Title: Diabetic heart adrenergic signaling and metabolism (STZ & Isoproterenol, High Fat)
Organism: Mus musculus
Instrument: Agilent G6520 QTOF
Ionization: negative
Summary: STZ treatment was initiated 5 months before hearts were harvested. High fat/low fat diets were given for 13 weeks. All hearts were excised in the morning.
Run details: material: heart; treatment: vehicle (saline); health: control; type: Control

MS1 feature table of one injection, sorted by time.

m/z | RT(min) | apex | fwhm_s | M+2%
986.565 | 3.72 | 1.8e3 | 23 | -
344.250 | 3.72 | 1.2e3 | 14 | -
163.139 | 3.72 | 1.0e3 | 16 | -
93.065 | 3.72 | 8.5e2 | 16 | -
349.200 | 3.74 | 2.6e3 | 15 | -
922.461 | 3.74 | 2.1e3 | 52 | -
256.211 | 3.74 | 2.0e3 | 6 | -
874.528 | 3.74 | 2.0e3 | 57 | -
219.129 | 3.74 | 2.0e3 | 15 | -
681.462 | 3.74 | 1.1e3 | 9 | -
443.121 | 3.74 | 9.3e2 | 16 | -
167.098 | 3.74 | 8.6e2 | 21 | -
397.313 | 3.74 | 8.5e2 | 17 | -
229.185 | 3.75 | 4.3e3 | 15 | -
677.430 | 3.75 | 4.2e3 | 12 | -
815.512 | 3.75 | 3.6e3 | 51 | -
175.140 | 3.75 | 3.1e3 | 16 | -
135.110 | 3.75 | 2.8e3 | 17 | -
193.113 | 3.75 | 2.2e3 | 16 | -
828.515 | 3.75 | 2.1e3 | 55 | -
121.094 | 3.75 | 1.6e3 | 16 | -
401.151 | 3.75 | 1.3e3 | 12 | -
368.213 | 3.75 | 1.1e3 | 9 | -
772.487 | 3.75 | 9.0e2 | 27 | -
511.306 | 3.77 | 2.7e3 | 16 | -
249.173 | 3.77 | 2.0e3 | 20 | -
1159.942 | 3.77 | 1.3e3 | 18 | -
395.206 | 3.77 | 1.2e3 | 12 | -
147.110 | 3.77 | 1.2e3 | 16 | -
163.066 | 3.77 | 1.2e3 | 18 | -
161.124 | 3.77 | 1.2e3 | 16 | -
149.125 | 3.77 | 1.2e3 | 18 | -
312.277 | 3.77 | 1.1e3 | 8 | -
107.079 | 3.77 | 8.3e2 | 16 | -
679.443 | 3.79 | 2.6e3 | 13 | -
411.216 | 3.79 | 2.0e3 | 21 | -
801.479 | 3.79 | 1.7e3 | 21 | -
923.460 | 3.79 | 1.2e3 | 24 | -
802.498 | 3.79 | 1.2e3 | 15 | -
221.143 | 3.79 | 1.1e3 | 13 | -
849.477 | 3.79 | 9.6e2 | 11 | -
422.217 | 3.79 | 9.4e2 | 23 | -
192.174 | 3.79 | 9.4e2 | 16 | -
359.102 | 3.79 | 9.0e2 | 31 | -
387.303 | 3.79 | 8.0e2 | 12 | -
367.213 | 3.80 | 4.0e3 | 26 | -
153.084 | 3.80 | 1.6e3 | 16 | -
361.292 | 3.80 | 1.5e3 | 14 | -
389.202 | 3.80 | 1.0e3 | 4 | -
959.950 | 3.80 | 9.6e2 | 10 | -
219.031 | 3.80 | 9.5e2 | 14 | -
938.959 | 3.80 | 9.4e2 | 13 | -
319.249 | 3.82 | 3.5e3 | 13 | -
539.263 | 3.82 | 2.0e3 | 21 | -
653.432 | 3.82 | 1.8e3 | 11 | -
177.155 | 3.82 | 1.7e3 | 22 | -
407.240 | 3.82 | 1.6e3 | 10 | -
286.245 | 3.82 | 1.3e3 | 16 | -
215.158 | 3.82 | 1.3e3 | 16 | -
846.563 | 3.82 | 8.4e2 | 9 | -
631.447 | 3.84 | 1.8e3 | 14 | -
391.262 | 3.84 | 1.2e3 | 16 | -
960.613 | 3.84 | 9.8e2 | 19 | -
655.445 | 3.85 | 1.3e3 | 11 | -
308.409 | 3.85 | 1.1e3 | 6 | -
818.483 | 3.87 | 3.3e3 | 22 | -
629.431 | 3.87 | 1.4e3 | 8 | -
630.443 | 3.87 | 1.2e3 | 10 | -
633.462 | 3.89 | 1.2e3 | 11 | -
253.079 | 3.89 | 9.6e2 | 14 | -
120.032 | 3.89 | 9.0e2 | 5 | -
310.137 | 3.90 | 4.1e3 | 35 | -
481.275 | 3.90 | 1.9e3 | 6 | -
620.456 | 3.90 | 1.2e3 | 21 | -
485.291 | 3.92 | 4.0e3 | 16 | -
299.248 | 3.92 | 1.4e3 | 16 | -
361.212 | 3.94 | 3.9e3 | 8 | -
1136.779 | 3.94 | 2.0e3 | 12 | -
231.200 | 3.94 | 2.0e3 | 16 | -
525.260 | 3.94 | 1.2e3 | 8 | -
405.248 | 3.94 | 1.2e3 | 10 | -
605.433 | 3.95 | 2.2e3 | 13 | -
489.324 | 3.95 | 2.0e3 | 16 | -
796.500 | 3.95 | 1.5e3 | 40 | -
176.036 | 3.95 | 1.3e3 | 85 | -
487.305 | 3.95 | 1.2e3 | 10 | -
1138.803 | 3.97 | 3.7e3 | 15 | -
291.221 | 3.97 | 2.6e3 | 13 | -
619.457 | 3.97 | 2.5e3 | 27 | -
607.447 | 3.97 | 2.1e3 | 10 | -
243.050 | 3.97 | 1.6e3 | 6 | -
1130.743 | 3.97 | 1.4e3 | 22 | -
611.478 | 3.97 | 1.3e3 | 8 | -
807.966 | 3.97 | 1.3e3 | 18 | -
658.547 | 3.97 | 1.1e3 | 14 | -
824.512 | 3.97 | 9.5e2 | 26 | -
1112.945 | 3.99 | 1.9e3 | 15 | -
263.225 | 3.99 | 1.6e3 | 12 | -
923.463 | 3.99 | 1.3e3 | 8 | -
363.310 | 4.00 | 4.0e3 | 14 | -
